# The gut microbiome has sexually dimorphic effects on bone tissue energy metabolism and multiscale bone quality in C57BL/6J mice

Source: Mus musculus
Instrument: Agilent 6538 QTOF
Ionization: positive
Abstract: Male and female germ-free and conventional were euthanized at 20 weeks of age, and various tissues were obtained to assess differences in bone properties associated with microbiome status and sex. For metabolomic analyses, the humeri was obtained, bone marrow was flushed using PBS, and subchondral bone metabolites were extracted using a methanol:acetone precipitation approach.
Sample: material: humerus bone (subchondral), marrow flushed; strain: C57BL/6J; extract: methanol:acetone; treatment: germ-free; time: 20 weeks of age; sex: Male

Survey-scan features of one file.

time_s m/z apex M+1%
436 113.935 5.1e3 -
436 220.932 2.9e3 -
436 162.939 2.1e3 -
436 141.978 1.6e3 -
436 218.905 1.5e3 -
438 220.927 2.2e3 -
438 124.338 1.3e3 -
439 101.990 2.8e3 -
439 126.993 2.0e3 -
439 324.886 1.9e3 -
440 256.902 3.8e3 -
440 645.875 2.7e3 -
440 105.940 2.6e3 -
440 305.148 2.3e3 -
440 282.897 1.9e3 -
442 232.886 3.2e3 -
442 172.856 2.1e3 -
443 197.891 3.3e3 -
443 100.939 2.6e3 -
446 222.854 2.7e3 -
446 125.960 2.6e3 -
447 140.915 4.9e3 -
447 292.869 3.1e3 -
447 243.893 1.7e3 -
448 113.935 4.0e3 -
450 318.871 3.8e3 -
450 266.874 2.1e3 -
450 124.202 1.9e3 -
450 123.054 1.6e3 -
451 670.365 5.5e3 65
451 454.906 3.7e3 -
451 172.938 1.7e3 -
451 130.998 1.5e3 -
453 178.884 5.3e3 -
453 217.103 4.3e3 -
453 125.984 4.1e3 -
453 175.118 3.9e3 -
453 130.155 2.1e3 -
454 150.933 1.9e3 -
454 124.191 1.6e3 -
